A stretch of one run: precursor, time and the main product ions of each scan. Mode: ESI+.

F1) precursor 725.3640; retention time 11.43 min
227.0612	7
252.9995	8
265.2695	7
414.4823	7
494.8057	8
685.7632	100
685.9265	7
686.7668	50
687.7797	19
688.7737	10
721.8877	7
722.3585	7
723.7270	13
723.8414	8

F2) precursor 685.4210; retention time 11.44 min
227.0592	72
261.2788	56
324.7149	83
393.0427	56
403.4434	62
497.4986	67
583.7382	54
629.3723	58
663.3974	75
681.7524	57
681.8858	93
682.8915	100
683.7612	67
683.8727	75

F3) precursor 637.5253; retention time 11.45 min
113.0136	19
135.8960	15
227.0559	31
252.9950	13
295.0793	20
295.1910	16
301.3625	15
363.1009	100
397.4843	13
431.1175	22
431.3532	17
559.9222	20
620.9501	14
634.7541	18

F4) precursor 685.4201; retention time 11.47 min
227.0631	58
627.7476	58
638.2107	43
650.7343	61
675.7531	45
681.8945	87
682.8990	100
683.0541	51
683.7515	43
683.8242	77
683.8947	58

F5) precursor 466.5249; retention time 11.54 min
185.2251	79
251.7337	83
284.9524	100
329.2660	87
330.3940	94
464.7355	96
464.9630	77

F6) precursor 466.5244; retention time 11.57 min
183.0986	60
223.1021	51
227.0665	53
266.0927	48
397.1943	51
451.9829	42
463.5341	61
464.5290	48
464.7328	100

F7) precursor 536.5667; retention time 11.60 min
207.0473	52
215.2042	51
227.0578	49
263.2524	49
355.0309	55
412.2448	56
438.7368	51
442.5313	64
494.7446	56
503.5690	52
506.1813	52
518.8229	55
520.8610	100
533.6215	75

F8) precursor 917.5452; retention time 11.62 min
503.4889	63
504.4943	51
537.5074	30
565.5168	96
566.5154	34
579.5410	88
580.5417	48
591.5423	86
592.5478	47
607.5505	33
639.5912	100
640.5959	51
659.6055	37
857.9366	34

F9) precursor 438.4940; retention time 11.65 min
186.1720	100
203.0679	90
361.8117	56
371.3394	90
414.1878	86

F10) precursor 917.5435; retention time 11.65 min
503.4810	38
504.4887	28
521.5106	34
537.5117	36
565.5198	39
579.5361	46
580.5488	60
591.5433	100
592.5452	28
607.5440	29
608.5602	26
639.5894	74
640.5905	57
678.6281	27

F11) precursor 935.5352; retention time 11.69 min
227.0589	62
431.1214	21
465.4484	17
503.4803	50
504.4937	26
534.5137	39
535.5174	16
567.1584	18
579.5352	27
580.5408	32
581.5635	18
629.5446	15
932.0202	19
934.0176	100

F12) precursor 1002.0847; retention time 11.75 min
155.1608	10
227.0593	20
321.0233	10
325.1241	10
363.1044	23
389.0414	14
458.0636	9
494.8017	100
495.8065	33
499.1439	11
606.5344	8
649.6050	9
839.2403	14
973.1149	9

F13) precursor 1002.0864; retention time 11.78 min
91.0254	7
159.0404	10
227.0624	23
363.1009	12
431.1223	14
494.8027	100
495.8064	31
508.7910	7
567.1660	12
593.1314	10
703.2065	7
771.2195	7
839.2490	9
845.7195	7

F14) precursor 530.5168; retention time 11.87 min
70.9551	6
121.0481	7
159.0409	13
227.0617	100
363.0998	14
431.1216	12
466.5140	5
496.5665	5
499.1740	5
513.3013	6
527.0907	6
527.5926	5
528.6505	5
528.8004	17

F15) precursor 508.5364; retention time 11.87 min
151.0817	40
227.0598	52
307.0521	55
315.2822	41
363.1039	39
425.0472	36
450.7188	39
462.7506	44
464.7471	45
480.1266	42
503.9714	39
505.7516	58
506.7013	38
506.8060	100

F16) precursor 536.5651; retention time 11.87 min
176.0509	82
185.1086	58
198.0718	58
217.2213	64
261.0768	100
284.9389	67
338.7253	62
469.2398	82
504.5392	64
506.8089	68
533.8127	67
534.1023	82
534.5760	67
534.7382	59

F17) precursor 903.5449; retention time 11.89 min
227.0618	21
363.1023	10
531.4947	30
559.5018	19
560.5025	13
567.1620	9
591.5447	100
592.5482	56
593.5540	19
635.1838	13
771.2208	11
885.9779	18
886.9874	8
901.9811	23

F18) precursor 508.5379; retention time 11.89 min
137.1267	80
227.0596	70
299.2757	70
302.0546	80
371.3380	59
400.0244	65
401.3753	67
413.4716	65
422.3136	74
464.7565	80
475.0272	96
503.7385	78
506.7755	63
506.8098	100

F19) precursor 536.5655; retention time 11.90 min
227.0625	100
264.2675	78
285.3420	78
336.1797	73
454.5132	100
488.0497	82
490.0458	82
493.8041	69
520.8516	69
522.8117	84
533.6035	84
534.0880	98
534.7000	69
534.8522	82

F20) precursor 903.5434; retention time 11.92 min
227.0604	13
476.4850	8
503.4846	6
531.4925	23
532.4929	9
559.5016	14
560.5098	9
567.1598	6
591.5429	100
592.5443	29
593.5498	9
635.1831	6
886.9733	8
901.9799	12

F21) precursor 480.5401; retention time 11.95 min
106.1167	100
199.0527	91
267.0897	80
477.7072	63
478.5466	85
478.7567	80

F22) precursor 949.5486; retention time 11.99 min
227.0611	40
503.4857	61
504.4918	52
534.5221	98
593.5657	100
594.5616	44
621.5688	82
622.5700	64
623.5811	35
681.6230	36
689.6390	34
690.6329	40
707.6496	33
873.9764	36

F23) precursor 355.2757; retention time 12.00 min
159.0412	84
205.0356	100
217.0298	94
235.2106	65
295.3285	73
353.4298	47

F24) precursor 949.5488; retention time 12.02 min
503.4823	40
504.4937	41
505.5024	18
534.5145	100
535.5240	58
593.5601	68
594.5663	30
595.5762	18
621.5661	58
622.5718	42
637.5640	20
652.5944	20
689.6241	19
707.6455	19

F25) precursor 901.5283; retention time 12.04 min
227.0612	12
476.4819	8
503.4850	11
531.4930	23
559.5001	25
591.5430	100
592.5482	40
823.9091	13
824.9173	9
851.9183	15
852.9230	12
883.9583	39
884.9619	20
885.9706	10

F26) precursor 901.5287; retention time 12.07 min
227.0608	14
531.4949	15
559.5024	18
591.5457	100
592.5485	43
593.5501	10
823.9135	26
824.9162	21
825.9178	9
851.9190	28
852.9202	18
883.9604	52
884.9628	27
885.9770	27

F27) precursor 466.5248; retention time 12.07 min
49.0745	58
363.0919	51
436.4792	51
438.7531	45
464.6576	52
464.7288	100

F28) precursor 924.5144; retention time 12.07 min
227.0640	99
431.1220	54
537.4872	96
538.4869	58
571.4907	41
593.5598	43
641.6115	55
863.9329	60
865.9316	45
891.9348	100
892.9301	92
893.9461	51
921.0009	69
921.0173	78

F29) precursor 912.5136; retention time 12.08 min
480.4885	29
503.4843	23
521.5038	24
552.5411	29
557.4801	21
565.5137	48
579.5354	100
580.5433	31
606.5337	28
607.5463	51
633.5321	42
639.5898	57
858.9745	20
885.9800	37

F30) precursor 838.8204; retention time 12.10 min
227.0605	100
295.0809	13
363.0988	19
367.3184	10
431.1206	48
489.1139	9
499.1457	12
567.1649	41
568.1584	14
569.1634	10
635.1769	24
703.2078	44
704.2015	10
771.2288	12

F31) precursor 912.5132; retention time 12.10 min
227.0569	30
480.4829	33
503.4816	35
539.4661	26
565.5146	51
579.5371	100
580.5419	30
583.4713	26
606.5427	27
607.5450	42
633.5322	33
634.5354	28
639.5884	71
885.9760	48

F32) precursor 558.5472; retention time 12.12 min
133.0517	47
159.0456	69
227.0580	100
285.0454	57
295.0777	45
325.3102	48
353.0595	46
404.6754	52
421.0900	63
489.0385	55
516.7533	60
519.2431	51
555.5912	58
556.1232	90

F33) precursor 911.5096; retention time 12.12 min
227.0598	58
363.0955	40
540.4771	28
552.5411	49
557.4785	30
558.4843	33
565.5073	66
579.5423	98
583.4694	28
633.5382	60
634.5354	46
639.5854	100
799.9289	26
885.9730	51

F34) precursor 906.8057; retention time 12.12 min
227.0622	15
476.4868	14
531.4938	16
532.4947	13
591.5418	36
592.5442	26
824.9113	19
852.9252	16
884.9679	15
885.9679	21
886.9637	16
902.9850	58
903.9883	100
904.9910	49

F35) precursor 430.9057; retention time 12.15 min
91.0228	4
159.0421	31
160.0438	6
227.0611	100
228.0707	6
229.0641	6
295.0898	11
320.8051	5
363.1031	6
390.4335	5
428.5097	4

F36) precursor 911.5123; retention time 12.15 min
227.0602	35
465.4475	40
521.5084	44
539.4662	36
552.5327	51
565.5155	41
579.5357	78
606.5339	38
607.5472	72
633.5298	100
635.5410	47
639.5884	84
885.9786	43
909.9920	49

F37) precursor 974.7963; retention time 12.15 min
227.0595	100
363.0972	29
431.1153	16
438.6829	12
438.7185	13
494.8003	26
499.1315	17
703.2013	25
751.1847	12
771.2232	16
813.2974	13
839.2469	25
939.1218	12
972.0076	35

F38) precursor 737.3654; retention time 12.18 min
159.0410	11
219.2052	14
227.0620	39
363.0965	18
399.4090	12
431.1201	19
479.3661	41
480.3705	19
481.3694	46
482.3764	12
494.8127	13
495.8112	13
735.7365	100
735.8342	20

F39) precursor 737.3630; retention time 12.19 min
159.0374	12
227.0604	44
277.2772	18
363.1002	13
431.1202	22
462.9553	8
479.3734	32
480.3754	17
481.3670	42
482.3754	32
494.8001	7
734.1912	11
735.7341	100
735.8287	17

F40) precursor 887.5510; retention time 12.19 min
159.0391	21
227.0614	38
531.4944	23
532.5039	21
533.4702	43
548.5042	21
549.5233	30
591.5426	100
592.5461	62
593.5251	46
609.5662	45
610.5671	28
611.5444	43
827.9767	25

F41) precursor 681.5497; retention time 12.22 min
108.0154	50
134.0641	44
159.0419	50
227.0640	100
244.0600	44
287.2244	41
363.0876	50
372.1030	41
431.1255	59
441.5090	42
482.7766	43
567.1685	68
666.9861	40
678.7662	84

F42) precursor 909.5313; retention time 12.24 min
227.0606	100
363.1024	30
431.1212	30
499.1365	27
537.4862	47
555.5061	49
556.5064	30
567.1556	39
587.5416	31
613.5402	32
631.5550	75
635.1846	39
703.2004	49
771.2228	39

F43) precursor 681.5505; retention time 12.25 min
159.0389	48
227.0603	100
243.0876	45
492.7928	38
495.4967	37
544.0200	35
579.6377	40
596.2234	42
613.6495	36
635.1891	33
643.7018	34
664.7764	38
678.7750	48
679.8716	34

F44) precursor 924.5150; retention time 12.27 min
227.0610	52
244.0695	13
263.2494	13
363.1051	11
431.1187	19
591.5454	15
609.5696	11
635.1894	13
788.2238	19
920.0049	18
921.0012	100
922.0058	33
922.4493	23
923.0046	13

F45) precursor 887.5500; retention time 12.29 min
227.0607	12
431.1215	10
531.4941	24
549.5135	25
550.5195	10
559.5038	17
591.5446	100
592.5479	36
593.5501	10
608.5541	17
609.5641	58
610.5694	21
869.9761	12
870.9828	11

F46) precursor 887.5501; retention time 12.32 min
531.4974	25
532.4943	12
548.5055	9
549.5156	20
550.5176	9
559.5037	21
590.5345	9
591.5457	100
592.5487	41
608.5564	22
609.5623	47
610.5691	16
869.9763	20
870.9801	12

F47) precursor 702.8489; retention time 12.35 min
159.0401	39
201.0432	7
227.0598	100
228.0640	7
295.0763	11
363.1015	32
431.1173	94
432.1210	11
433.1183	7
499.1421	25
567.1548	18
633.7227	8
635.1847	19
699.8974	12

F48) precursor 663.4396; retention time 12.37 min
227.0072	21
363.0101	32
383.2356	12
384.2379	24
431.0155	19
439.3084	68
495.3805	100
496.3830	34
511.6976	12
551.4603	27
552.4549	11
607.5372	21
608.5441	12
661.5966	19

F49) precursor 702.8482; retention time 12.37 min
157.0276	7
159.0018	20
227.0048	100
295.0083	10
363.0145	37
364.0265	7
370.2788	8
431.0156	53
432.0185	8
495.4242	8
499.0223	17
500.0224	7
567.0211	15
663.6024	8

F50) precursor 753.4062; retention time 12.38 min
146.0324	8
159.0019	11
227.0008	19
685.5948	100
685.7158	6
686.5977	49
687.6055	17
709.5549	6
710.5247	7
710.5609	9
711.5522	7
750.6940	9
751.6869	6
751.7726	8

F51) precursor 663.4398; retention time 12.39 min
226.9497	31
294.9427	14
362.9254	44
383.1387	23
430.9170	17
439.2034	68
440.2031	16
495.2645	100
496.2706	43
551.3255	29
592.5013	23
607.3895	79
608.3952	63
609.3947	14

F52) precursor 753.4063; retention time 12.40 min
216.9320	4
227.0914	4
447.9041	4
448.9022	5
504.2918	4
548.9048	4
685.4324	100
686.4407	62
687.4413	10
710.3884	6
711.3796	4
726.4689	5
750.5881	5
751.5870	6

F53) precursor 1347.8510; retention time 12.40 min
226.9560	5
558.7503	2
685.4355	100
686.4362	47
687.4417	8
688.4417	3

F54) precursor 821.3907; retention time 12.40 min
156.1351	6
158.1026	5
161.1057	18
164.1429	8
226.9523	12
430.9159	10
488.3296	5
682.1315	5
685.4341	100
685.5085	10
686.4345	35
687.4399	15
688.0600	5
727.4456	7

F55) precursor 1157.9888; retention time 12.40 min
124.8580	3
189.1218	3
226.9489	11
362.9262	4
371.1769	2
430.9132	9
467.1924	3
492.5435	4
494.5667	100
495.5683	25
496.5677	8
498.9034	4
502.5502	3
685.4437	3

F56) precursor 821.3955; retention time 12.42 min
131.1652	6
157.0958	11
161.1063	19
163.1266	10
216.9234	7
226.9512	15
362.9295	6
430.9186	8
430.9528	6
668.2720	6
685.4353	100
685.5422	6
686.4396	65
687.4437	18

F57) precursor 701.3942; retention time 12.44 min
135.0065	7
148.9519	6
158.9650	17
226.9512	43
294.9384	13
362.9270	38
430.9140	100
431.9198	9
432.9196	5
498.9030	29
500.9055	6
566.8920	16
634.8807	8
685.4241	6

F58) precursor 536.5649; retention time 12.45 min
121.0994	57
128.9544	48
158.9631	70
187.1563	58
226.9596	62
254.2843	47
268.3026	48
284.2970	77
285.2970	75
296.2921	49
469.0143	47
482.5305	61
490.7124	49
534.5692	100

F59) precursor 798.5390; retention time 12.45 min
130.1584	13
133.0762	11
134.0966	9
136.1128	100
137.1091	21
158.9649	10
226.9516	27
430.9170	21
498.8962	20
566.8905	9
685.3691	8
685.4371	24
686.4317	11
795.6092	12

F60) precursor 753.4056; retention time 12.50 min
227.0076	14
295.0073	8
448.0118	9
685.5969	75
686.5991	51
687.5891	8
693.5085	12
695.5056	8
709.5474	83
710.5526	66
711.5538	100
712.5504	27
713.5675	11
750.0325	10

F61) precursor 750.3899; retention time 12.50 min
158.9998	7
227.0034	9
431.0198	8
550.0160	6
685.6031	25
686.5941	20
687.6127	12
694.5030	6
709.5490	100
710.5514	45
711.5504	69
712.5532	31
713.5538	5
747.0258	8

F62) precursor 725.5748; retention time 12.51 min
685.6000	100
686.6035	53
687.6065	11
688.6118	3

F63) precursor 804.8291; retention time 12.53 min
92.9821	6
146.1153	100
147.1175	19
158.9571	8
226.9493	26
248.0430	5
287.1821	7
305.1556	5
362.9195	9
430.9072	20
494.5445	7
498.8896	9
566.8757	7
634.8648	10

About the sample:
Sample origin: Cyanobacteria
Mass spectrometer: maXis
Preparation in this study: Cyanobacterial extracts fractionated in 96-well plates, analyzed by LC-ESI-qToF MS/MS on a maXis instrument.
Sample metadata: method: LC-ESI-qToF MS/MS, maXis
Project: Cyanobacteria
MassIVE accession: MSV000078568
